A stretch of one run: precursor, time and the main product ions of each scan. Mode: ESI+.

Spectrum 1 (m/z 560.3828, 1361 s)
mz,intensity
543.349,100
542.338,35
560.380,28
417.195,20
419.296,16
490.419,12
525.390,10
446.407,10
343.220,10
551.256,9
501.353,8
504.325,7
291.166,7
445.398,6
487.302,5
524.299,5
514.370,4
235.110,4
486.388,4
316.324,4
397.314,4
532.304,4
299.100,4
489.429,3
298.236,3
361.286,3
459.314,3
441.267,3
517.293,3
403.249,3
315.206,3
300.256,2
469.353,2
455.328,2
335.265,2
529.542,2

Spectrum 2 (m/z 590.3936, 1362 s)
mz,intensity
573.393,100
132.083,30
177.022,26
572.388,12
447.197,6
555.286,4
392.257,3
530.441,3
581.574,3
560.437,2
574.224,2
133.062,2
291.236,2
534.361,2
449.286,2

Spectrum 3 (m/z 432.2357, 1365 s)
mz,intensity
171.137,100
315.226,73
172.140,63
288.230,36
316.234,29
329.244,23
233.149,20
119.141,14
141.032,14
360.359,13
105.969,12
191.179,11
105.922,11
125.036,10
129.828,10
395.082,10

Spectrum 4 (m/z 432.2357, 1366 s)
mz,intensity
415.167,100
414.237,66
171.075,49
172.064,38
288.181,33
320.740,29
329.189,26
376.261,23
315.202,20
322.909,14
386.289,14
330.190,14
361.269,13
358.250,12
316.165,10
385.346,9
413.423,9
375.221,8
372.370,7
343.971,7
396.332,7
349.146,6
319.072,6
173.112,6
143.009,6
362.234,6
317.355,5
345.320,5
270.248,5
415.898,5
402.263,5
404.207,5
423.186,5
311.337,5
342.958,4
423.853,4

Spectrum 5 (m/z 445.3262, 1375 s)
mz,intensity
345.207,100
427.281,23
389.197,19
415.287,12
429.080,6
346.180,4
288.267,4
428.356,2

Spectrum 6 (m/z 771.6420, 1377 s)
mz,intensity
754.589,100
753.477,64
673.579,38
183.998,27
630.626,24
459.211,23
577.595,17
674.593,14
433.284,13
680.508,13
586.458,12
599.613,12
671.486,11
364.255,11
729.525,11
736.573,10
195.008,10
408.335,7
711.745,7
735.656,7
698.419,6
531.292,6
727.709,6
564.569,6
407.293,6
487.294,5
603.591,5
600.476,5
623.760,5
339.283,5
715.588,5
755.420,5
466.124,5
504.189,5
431.176,5
629.855,5

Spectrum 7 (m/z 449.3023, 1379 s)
mz,intensity
393.207,100
431.224,49
239.075,42
413.287,32
432.254,18
419.225,17
392.482,15
299.253,14
421.288,13
132.993,13
343.307,13
379.139,12
177.022,8
337.240,8
394.178,6
405.342,6
407.230,5
365.187,5
195.175,5
403.369,4
440.166,4
351.191,4
367.184,4
375.305,4
383.295,4
414.347,3
323.155,3
255.213,3
391.278,3
139.070,3
361.295,3
433.201,3
440.781,2
434.242,2
221.161,2
294.326,2

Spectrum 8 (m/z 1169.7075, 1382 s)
mz,intensity
1151.697,100
698.593,42
536.618,18
302.273,13
860.617,10
518.506,9
716.750,9
554.530,8
1133.730,5
989.755,5
1083.808,5
1134.795,5
1132.949,4
1067.636,3
1123.466,3
867.403,3
751.399,3
770.325,3
711.524,3
1125.983,3
1097.461,3
1113.686,2
1141.589,2
918.409,2
898.623,2
825.619,2
1082.787,2
935.734,2
1038.624,2

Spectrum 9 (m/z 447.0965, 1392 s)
mz,intensity
391.232,100
429.279,16
346.224,11
428.324,6
431.119,5
390.281,4
321.154,3
345.211,3
430.297,3
305.218,2

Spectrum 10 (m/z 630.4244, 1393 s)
mz,intensity
459.272,100
403.212,47
613.397,39
172.045,31
347.126,9
574.348,8
155.028,6
557.289,5
341.260,2
612.393,2

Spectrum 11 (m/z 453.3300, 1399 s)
mz,intensity
367.264,100
397.251,28
383.224,17
341.203,14
415.316,12
353.215,11
195.100,9
416.320,8
435.307,8
382.207,6
352.220,4
340.216,4
311.192,3
313.292,3
369.273,3
411.165,3
417.294,2
434.342,2
423.292,2
384.199,2

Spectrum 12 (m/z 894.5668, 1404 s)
mz,intensity
709.287,100
765.306,83
653.244,40
747.398,22
691.341,11
803.550,7
597.178,7
821.486,7
859.584,6
766.003,5
543.311,5
635.214,3
527.343,3
876.490,3
599.354,3
710.235,2

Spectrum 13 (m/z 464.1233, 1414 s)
mz,intensity
408.169,100
177.031,24
407.188,18
446.335,17
445.400,6
447.237,5

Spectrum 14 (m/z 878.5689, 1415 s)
mz,intensity
749.385,100
693.330,43
731.425,35
805.347,14
860.614,13
787.499,12
527.278,11
619.486,9
843.514,9
675.383,8
637.253,8
861.539,8
583.390,3
283.069,2
536.512,2

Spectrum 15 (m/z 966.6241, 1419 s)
mz,intensity
837.464,100
893.489,86
875.522,45
819.443,30
931.563,19
949.537,11
948.595,3
894.131,2

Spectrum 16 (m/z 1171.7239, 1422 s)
mz,intensity
556.575,100
1153.764,56
880.727,34
538.618,31
718.594,30
1154.755,23
1153.128,12
1135.678,10
1115.769,9
454.247,9
1002.816,7
925.618,7
303.328,7
1110.969,7
1071.064,7
1039.374,6
1086.216,6
859.742,6
411.489,6
1097.624,6
866.699,6
1043.363,6
783.465,6
1014.665,6
924.561,5
1009.798,5
955.448,5
446.420,5
911.795,5
1062.578,5
827.505,5
1113.739,4
919.767,4
485.879,4
597.163,4
839.319,4

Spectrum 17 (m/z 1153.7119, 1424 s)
mz,intensity
1135.755,100
1118.570,95
1081.038,36
1034.714,33
466.337,29
915.029,26
1022.733,23
1136.877,19
888.395,18
1017.556,18
538.595,17
1097.433,17
1038.623,16
770.364,16
840.505,16
844.605,15
1112.835,15
878.714,15
845.871,14
886.780,14
1105.959,14
929.398,14
627.325,13
583.249,13
556.581,12
451.365,12
1033.541,12
615.172,12
865.563,12
1053.528,12
607.018,11
1052.549,11
819.459,11
1096.284,11
496.033,10
259.027,10

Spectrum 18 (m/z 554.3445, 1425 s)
mz,intensity
295.150,100
537.375,79
211.044,79
344.184,54
536.442,50
270.225,42
267.115,38
498.312,23
304.245,21
510.394,20
506.454,15
372.224,14
413.255,14
169.022,9
183.075,8
286.251,6
326.218,6
508.413,6
298.323,6
288.329,5
155.024,4
518.373,4
225.073,4
256.273,4
141.019,3
197.201,3
195.165,3
296.126,3
316.293,3
211.851,3
167.055,3
492.499,3
239.047,2
327.158,2
332.325,2

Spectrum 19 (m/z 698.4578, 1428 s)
mz,intensity
625.330,100
681.411,51
518.483,27
680.542,17
607.323,13
536.516,13
663.503,13
600.580,9
569.305,6
284.317,4
564.477,4
638.427,3
668.488,2

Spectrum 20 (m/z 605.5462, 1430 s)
mz,intensity
265.178,100
267.215,45
587.378,24
247.214,21
321.253,19
531.572,18
588.365,13
132.060,11
549.408,10
249.262,9
135.076,8
266.170,6
149.080,6
341.342,5
165.093,5
151.050,5
177.073,5
133.074,5
183.968,5
163.146,4
137.036,4
153.086,3
323.280,3
303.155,3
545.456,3
569.477,3
535.479,3
559.422,3
179.142,2
532.532,2
393.251,2
447.491,2
325.336,2

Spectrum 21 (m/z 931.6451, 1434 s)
mz,intensity
671.489,100
286.912,50
913.586,35
466.384,34
875.530,22
713.449,22
282.934,19
655.451,12
914.520,11
259.192,10
651.513,8
649.572,8
653.458,8
667.549,7
885.635,7
615.543,6
887.718,6
599.302,6
219.090,5
903.490,5
275.182,5
637.235,4
657.486,4
769.537,4
745.417,4
689.450,4
896.873,4
693.497,4
698.438,4
529.579,4
712.435,3
819.630,3
923.274,3
847.456,3
669.598,3
895.671,3

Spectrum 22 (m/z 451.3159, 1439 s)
mz,intensity
415.283,100
351.166,68
395.214,61
381.169,53
433.292,48
233.105,18
369.232,18
394.243,15
421.246,14
416.306,13
434.338,12
339.215,11
413.384,11
423.320,9
432.411,9
352.131,8
370.230,6
367.263,6
393.366,5
288.298,5
231.189,5
405.397,5
382.193,5
293.180,5
338.337,5
409.421,5
219.222,5
295.280,4
245.175,4

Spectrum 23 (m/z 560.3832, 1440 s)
mz,intensity
542.352,100
543.341,53
504.346,32
177.073,14
417.243,11
551.589,11
471.313,9
525.385,9
419.368,7
486.367,7
503.311,6
524.345,5
490.415,4
459.318,4
403.283,4
473.337,3
227.219,3
532.362,3
516.375,3
396.293,3
522.407,3
491.257,3
514.297,3
501.228,2
315.074,2
397.360,2
448.222,2
499.683,2
361.224,2

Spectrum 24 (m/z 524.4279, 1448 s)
mz,intensity
524.424,100
506.379,74
507.404,33
270.223,19
184.012,8
505.432,3
271.211,2
254.168,2
281.189,2
342.160,2
288.270,2
469.127,2
195.084,2
286.084,2
468.250,2

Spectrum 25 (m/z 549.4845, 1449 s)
mz,intensity
549.476,100
540.974,48
237.174,35
239.183,20
219.142,8
475.408,7
293.202,6
135.032,6
265.182,6
123.061,5
137.031,5
221.140,3
121.067,3
532.448,3
149.076,3
211.163,3
461.007,3
493.438,2
531.400,2
151.076,2
295.177,2
313.224,2
414.812,1
163.078,1
165.138,1
321.285,1
461.985,1
177.052,1
247.213,1
139.097,1
275.178,1

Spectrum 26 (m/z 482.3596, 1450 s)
mz,intensity
465.314,100
464.273,19
409.250,10
259.124,6
426.260,5
341.280,2

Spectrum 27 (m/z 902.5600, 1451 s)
mz,intensity
884.592,100
885.622,28
866.645,22
846.523,19
642.696,14
856.491,13
585.405,13
867.521,13
717.732,12
603.970,12
843.565,9
508.396,9
815.458,9
778.660,8
471.327,8
685.519,8
858.593,8
624.533,8
740.732,7
817.539,7
184.044,7
297.202,7
832.557,7
761.577,7
440.352,6
751.410,5
571.243,5
357.302,5
623.216,5
874.719,5
814.671,5
615.432,5
879.413,5
801.819,5
790.433,4
848.681,4

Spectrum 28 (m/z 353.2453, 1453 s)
mz,intensity
259.168,100
297.183,33
203.106,25
338.217,16
297.146,11
335.233,6
243.137,5
109.101,5
325.218,5
241.122,4
311.198,4
121.028,4
315.224,3
95.085,3
197.237,3
97.101,3
159.114,3
272.193,2
219.058,2
283.119,2
325.257,2

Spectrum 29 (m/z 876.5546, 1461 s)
mz,intensity
858.628,100
616.549,57
691.493,28
859.604,23
840.611,16
603.538,15
184.123,13
820.519,12
841.517,11
735.525,10
615.473,8
665.841,8
510.674,8
758.551,8
789.551,8
729.529,7
832.569,6
600.704,6
577.526,5
788.564,5
673.537,5
731.544,4
653.631,4
299.071,4
568.336,4
677.629,4
868.091,4
602.689,4
775.530,4
803.153,4
606.628,3
508.349,3
842.639,3
846.527,3
464.447,3
848.671,3

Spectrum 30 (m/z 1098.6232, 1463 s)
mz,intensity
833.467,100
857.441,38
549.295,35
289.125,13
909.442,9
793.509,9
573.306,9
983.581,9
1081.615,8
777.485,4
741.382,4
759.412,3
609.381,3
965.514,3
265.092,2

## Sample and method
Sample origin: Homo sapiens
MS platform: LTQ Orbitrap Velos
Preparation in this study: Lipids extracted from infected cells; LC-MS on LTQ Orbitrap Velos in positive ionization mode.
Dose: MOI 5
Strain: 2B4
Time: 36 h post-infection
Method: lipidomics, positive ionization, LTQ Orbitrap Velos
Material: cells
Treatment: mock infection
Study: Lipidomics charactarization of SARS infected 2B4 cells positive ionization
